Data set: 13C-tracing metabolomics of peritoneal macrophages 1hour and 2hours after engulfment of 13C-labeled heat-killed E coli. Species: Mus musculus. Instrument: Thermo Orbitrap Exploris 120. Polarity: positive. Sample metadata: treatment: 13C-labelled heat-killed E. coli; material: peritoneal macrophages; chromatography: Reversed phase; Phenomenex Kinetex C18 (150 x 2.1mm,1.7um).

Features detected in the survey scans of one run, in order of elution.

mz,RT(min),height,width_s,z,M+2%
154.134,2.90,1.4e5,5,-,-
776.560,2.90,1.3e5,36,-,-
196.156,2.90,1.2e5,7,-,-
137.082,2.90,1.1e5,4,-,-
175.098,2.90,8.4e4,2,-,-
528.393,2.90,7.3e4,2,-,-
369.384,2.90,6.2e4,19,-,-
183.124,2.90,6.1e4,10,-,-
130.098,2.90,5.5e4,8,-,-
123.092,2.90,5.3e4,18,-,-
249.182,2.90,4.9e4,6,-,-
178.134,2.90,4.5e4,4,-,-
209.103,2.90,4.4e4,3,-,-
411.119,2.90,4.3e4,7,-,-
124.051,2.90,4.1e4,2,-,-
466.329,2.91,3.1e5,5,1,-
790.537,2.91,1.5e5,20,1,-
702.544,2.91,1.3e5,27,-,-
488.311,2.91,8.0e4,5,-,-
86.097,2.91,4.0e4,11,-,-
508.857,2.91,5.1e4,2,2,-
496.421,2.91,4.5e4,3,-,-
506.379,2.92,6.6e4,2,2,-
754.628,2.92,5.1e4,25,-,-
312.363,2.93,4.8e4,14,-,-
484.366,2.93,9.0e4,1,-,-
228.196,2.93,8.8e4,2,-,-
231.135,2.93,6.5e4,7,-,-
703.547,2.93,5.8e4,35,-,-
154.117,2.93,5.2e4,10,-,-
672.526,2.93,5.1e4,2,-,-
229.120,2.93,4.8e4,12,-,-
208.119,2.93,4.8e4,11,-,-
640.195,2.93,4.5e4,7,-,-
168.132,2.93,4.3e4,4,-,-
209.103,2.93,4.1e4,1,-,-
209.154,2.93,4.0e4,2,-,-
206.104,2.93,3.9e4,4,-,-
237.182,2.93,3.9e4,2,-,-
744.555,2.93,2.8e5,23,-,-
226.180,2.93,1.5e5,2,-,-
408.308,2.93,1.2e5,2,-,-
486.844,2.93,6.7e4,2,-,-
909.547,2.93,4.0e4,9,-,-
140.118,2.94,2.5e5,1,-,-
114.103,2.94,1.6e5,2,-,-
142.134,2.94,1.1e5,2,-,-
70.065,2.94,9.4e4,2,-,-
144.113,2.94,5.2e4,4,-,-
156.150,2.94,5.1e4,8,-,-
108.056,2.94,5.1e4,7,-,-
108.068,2.94,4.0e4,10,-,-
628.500,2.95,7.6e4,2,-,-
110.522,2.95,6.4e4,2,-,-
462.353,2.95,4.9e4,1,-,-
745.558,2.96,1.2e5,22,-,-
763.627,2.96,7.4e4,11,-,-
777.563,2.96,6.9e4,31,-,-
584.474,2.96,1.0e5,2,-,-
404.236,2.96,4.4e4,19,-,-
147.067,2.96,4.0e4,3,-,-
112.520,2.97,1.4e5,5,-,-
540.447,2.98,1.3e5,2,1,-
228.196,2.99,1.3e5,2,-,-
496.421,2.99,1.2e5,2,1,-
226.180,2.99,8.6e4,2,-,-
244.191,2.99,7.7e4,2,-,-
501.376,2.99,6.7e4,2,-,-
100.063,3.00,4.5e4,14,-,-
452.395,3.00,1.1e5,2,-,-
457.350,3.00,9.0e4,2,-,-
413.324,3.01,1.3e5,2,1,-
408.368,3.01,9.0e4,2,-,-
792.554,3.02,3.2e5,16,-,-
173.082,3.02,4.6e4,5,-,-
369.298,3.02,9.0e4,2,-,-
364.342,3.02,5.7e4,2,-,-
112.520,3.03,1.2e5,3,-,-
520.509,3.03,1.1e5,8,1,-
253.216,3.03,4.2e4,2,-,-
87.092,3.03,7.7e5,8,-,-
393.206,3.03,2.0e5,2,1,-
114.103,3.03,1.4e5,2,-,-
538.520,3.04,4.5e5,9,1,-
415.188,3.04,1.7e5,2,1,-
172.115,3.04,5.0e4,7,-,-
579.427,3.04,4.2e4,2,-,-
626.484,3.04,5.8e4,2,-,-
860.614,3.04,4.0e4,7,-,-
756.552,3.05,8.3e5,3,1,-
804.552,3.05,6.5e5,3,1,-
806.569,3.05,6.0e5,28,1,-
560.502,3.05,5.8e5,5,1,10
828.552,3.05,3.1e5,3,1,-
816.589,3.05,3.0e5,3,1,-
766.574,3.05,2.8e5,27,1,-
790.574,3.05,2.6e5,2,1,-
788.559,3.05,2.3e5,2,1,-
742.573,3.05,1.9e5,3,1,-
830.568,3.05,1.9e5,3,1,-
